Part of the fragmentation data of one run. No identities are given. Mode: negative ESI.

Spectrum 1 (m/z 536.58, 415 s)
strong (>30%): 126.90
medium (5-30%): 264.92 348.89 454.76

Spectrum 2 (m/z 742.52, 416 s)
strong (>30%): 126.91 160.84 216.83 218.83 240.75 280.90 296.94 298.94 376.84 378.85 430.74 454.76 456.77 458.77 742.52
medium (5-30%): 126.91 238.76 282.91 297.93 298.90 334.84 358.82 362.84 364.83 364.85 419.83 442.74 457.76 488.75 500.77 502.76 524.68 538.70 580.67 582.68 616.61

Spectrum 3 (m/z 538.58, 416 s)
strong (>30%): 126.91

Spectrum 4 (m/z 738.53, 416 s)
strong (>30%): 126.90 214.84 216.83 218.83 280.91 282.09 362.83 374.85 376.85 418.83 428.74 452.76 454.76 454.78 456.75 456.77 458.77 580.69 582.68
medium (5-30%): 188.98 295.94 405.07 420.86 442.74 486.75 614.60

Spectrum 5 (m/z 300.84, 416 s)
strong (>30%): 214.83

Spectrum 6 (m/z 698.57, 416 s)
strong (>30%): 126.90
medium (5-30%): 176.87 216.83 240.75 331.88 350.81 401.81 456.77

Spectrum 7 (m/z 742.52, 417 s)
strong (>30%): 126.90 160.84 214.83 216.83 218.83 240.75 296.94 298.94 362.83 374.85 376.85 428.74 430.74 456.77 458.77 502.76 524.68 582.69
medium (5-30%): 238.75 238.76 282.90 338.91 360.81 361.83 419.83 442.74 454.76 454.77 460.77 486.75 500.74 500.77 522.67 536.69 584.69 742.53

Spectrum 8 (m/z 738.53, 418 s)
strong (>30%): 126.90 170.84 214.84 216.83 238.75 296.94 360.83 374.85 428.74 454.78 456.77 486.75 500.76 534.68 536.68
medium (5-30%): 172.84 218.83 280.91 282.91 298.94 362.83 376.85 418.85 438.74 442.74 454.75 484.75 488.75 498.76 522.68 536.70 538.70 578.70 580.69 616.61 738.52

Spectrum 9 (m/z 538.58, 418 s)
strong (>30%): 126.90 170.84 250.75

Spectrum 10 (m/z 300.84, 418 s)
strong (>30%): 241.21

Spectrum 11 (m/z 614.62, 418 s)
strong (>30%): 250.75 252.75 298.84 300.84 302.83
medium (5-30%): 126.90 192.88 254.75 283.82 285.81 287.81 301.83 330.74 378.75 380.74

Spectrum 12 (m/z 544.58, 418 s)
strong (>30%): 126.90 296.76

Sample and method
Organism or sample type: Asparagopsis taxiformis
Instrument: Bruker timsTOF
Time: Fall
Sampling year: 2021
Material: gametophyte thalli
Sample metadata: sample source: sample; chromatography: Reversed phase; Phenomenex Kinetex C18 (50 x 2.1mm,1.7um); temp: 27
Title: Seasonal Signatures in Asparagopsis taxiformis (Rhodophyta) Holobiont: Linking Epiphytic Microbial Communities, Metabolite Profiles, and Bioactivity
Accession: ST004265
